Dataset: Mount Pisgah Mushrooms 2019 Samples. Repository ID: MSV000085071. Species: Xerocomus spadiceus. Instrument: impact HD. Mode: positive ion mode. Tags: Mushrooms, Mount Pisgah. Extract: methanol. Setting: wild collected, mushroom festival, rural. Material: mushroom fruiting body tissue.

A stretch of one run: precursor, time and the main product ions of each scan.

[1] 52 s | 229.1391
69.039 52
70.035 279
85.000 47
86.068 696
116.045 999
127.007 113
139.010 52
156.061 55
164.048 59
167.992 141
185.019 58
185.085 70
186.002 208
213.086 65

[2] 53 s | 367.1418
130.041 281
132.057 183
144.058 340
146.038 785
156.059 328
168.060 166
170.040 133
183.072 117
188.052 999
218.050 121
229.081 318
258.099 151
276.110 123
332.103 275

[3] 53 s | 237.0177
105.007 341
132.021 976
133.023 64
136.982 197
147.033 140
148.984 428
158.026 447
163.996 770
176.981 81
191.010 177
191.993 98
219.005 999
220.007 95
237.018 339

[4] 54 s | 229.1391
69.039 54
70.035 345
84.051 71
86.068 488
116.045 999
127.008 61
139.010 58
156.059 65
167.991 296
168.061 68
183.073 45
185.020 66
186.003 373
214.002 57

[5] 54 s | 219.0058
105.007 949
105.043 75
120.984 80
132.021 999
136.982 407
147.032 131
148.984 510
158.026 582
163.996 431
174.081 78
185.063 79
186.071 132
191.011 87
219.007 163

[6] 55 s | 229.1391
69.039 86
70.035 275
72.050 74
84.052 46
86.068 653
116.045 999
117.048 70
127.007 42
156.060 73
167.006 38
167.991 155
183.072 43
185.018 102
186.003 245

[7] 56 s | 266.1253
84.051 60
103.028 78
105.044 999
118.041 139
132.057 71
134.073 114
136.039 183
144.058 225
146.038 511
188.052 464
189.054 99
213.053 106
248.113 136
266.127 181

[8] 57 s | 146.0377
89.011 50
90.018 78
91.026 999
92.030 52
115.029 200
116.031 90
117.032 743
118.040 652
119.044 69
127.030 45
128.027 62
142.043 50
143.050 326
144.057 369

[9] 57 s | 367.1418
118.041 135
130.041 246
132.058 141
144.058 347
146.038 695
156.060 402
168.060 135
170.039 137
183.073 194
188.052 999
218.050 161
229.081 516
258.098 169
332.103 254

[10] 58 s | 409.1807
118.040 20
132.057 26
144.059 51
146.038 293
147.041 29
159.071 56
170.040 20
188.052 999
189.055 135
205.080 140

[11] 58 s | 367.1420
130.041 249
132.057 158
144.058 344
146.038 690
156.059 319
168.060 152
172.040 102
183.073 172
188.052 999
189.056 145
229.081 427
258.100 143
303.122 98
332.104 250

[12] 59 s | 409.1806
118.040 28
132.058 22
144.058 62
146.038 273
147.041 23
159.070 50
170.040 23
188.052 999
189.056 139
205.080 133

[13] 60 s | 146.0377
90.017 83
91.026 999
92.029 50
115.029 266
116.032 98
117.032 704
118.040 534
119.044 72
128.027 78
129.026 52
142.041 56
143.051 262
144.057 331
146.037 46

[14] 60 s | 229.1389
69.038 43
70.034 290
84.051 33
86.067 389
116.045 999
117.046 26
127.011 34
136.999 20
138.068 29
139.011 28
167.006 34
184.076 24
185.019 80
202.026 30

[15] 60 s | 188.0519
91.026 229
115.029 380
116.034 78
117.033 151
118.040 999
119.043 54
142.042 231
143.050 662
144.057 230
146.038 265
147.040 33
155.039 48
170.040 70

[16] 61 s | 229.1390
70.034 318
86.068 602
100.049 29
105.044 28
116.045 999
117.049 67
127.008 32
129.077 37
138.067 122
139.013 30
182.044 36
185.020 78
201.046 37
229.136 28

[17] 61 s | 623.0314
289.930 62
331.946 100
351.950 75
393.965 155
413.971 126
415.966 100
455.982 139
457.982 46
475.990 177
477.985 333
540.004 831
541.006 81
558.015 264
623.032 999

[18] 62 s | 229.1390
70.035 386
84.051 36
86.068 515
116.045 999
117.050 50
127.009 41
129.079 36
138.069 142
166.066 45
167.007 42
173.054 33
184.077 31
185.020 33
201.046 29

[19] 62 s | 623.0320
289.933 49
331.944 70
351.950 69
393.964 135
413.970 112
415.964 93
455.982 133
457.980 52
475.990 168
477.986 337
540.003 846
541.006 84
558.015 248
623.031 999

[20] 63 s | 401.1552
110.046 118
126.001 116
159.071 274
184.071 244
185.079 999
186.084 437
197.080 349
198.088 685
225.077 192
241.095 128
242.082 124
273.071 189
297.171 124
356.243 110

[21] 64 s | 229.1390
70.035 336
71.038 31
86.068 517
110.069 42
116.045 999
117.047 35
138.069 117
139.012 37
145.054 38
146.039 29
167.008 49
173.048 75
185.017 39
201.048 43

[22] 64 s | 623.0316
289.930 58
331.945 89
351.952 60
393.963 163
413.972 115
415.964 116
455.984 158
457.981 57
475.991 215
477.986 342
540.004 890
541.003 102
558.014 291
623.031 999

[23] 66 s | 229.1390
70.035 215
86.067 427
116.046 999
117.048 24
138.069 54
139.009 21
145.052 23
173.053 47
185.018 47
196.092 34
201.053 23

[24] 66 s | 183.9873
82.967 46
94.002 69
97.939 31
108.055 29
109.981 138
137.978 999
138.980 44
139.977 33
155.990 666
156.991 34
157.988 30
165.975 168
166.979 29
183.987 344

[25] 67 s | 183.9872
94.000 27
99.994 24
109.980 134
137.978 999
138.982 47
139.976 49
155.989 635
156.994 24
165.975 183
166.979 35
170.005 25
183.987 296

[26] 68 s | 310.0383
148.017 245
160.998 40
164.981 56
179.007 73
188.993 999
189.995 101
190.990 44
207.005 161
216.990 955
217.994 107
218.988 52
235.002 792
236.006 86
253.013 320

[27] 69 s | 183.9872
86.031 29
94.001 87
97.943 43
98.959 36
109.980 235
127.993 35
137.978 999
138.981 38
139.985 57
147.023 35
155.990 903
156.994 37
165.974 247
183.988 296

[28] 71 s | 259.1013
84.015 220
126.000 127
127.008 264
130.028 137
130.040 177
143.050 659
144.056 98
159.071 999
160.074 101
173.087 125
185.079 418
186.087 385
225.087 116
226.093 92

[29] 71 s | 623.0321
289.933 53
331.944 87
351.950 81
393.964 184
413.972 124
415.967 90
455.982 161
457.978 64
475.989 126
477.985 287
540.004 817
541.007 91
558.015 256
623.031 999

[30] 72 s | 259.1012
84.016 191
126.000 124
127.008 279
130.040 187
143.050 637
144.056 101
159.071 999
160.074 93
173.087 150
185.080 340
186.086 366
225.087 94
226.094 99
229.072 65
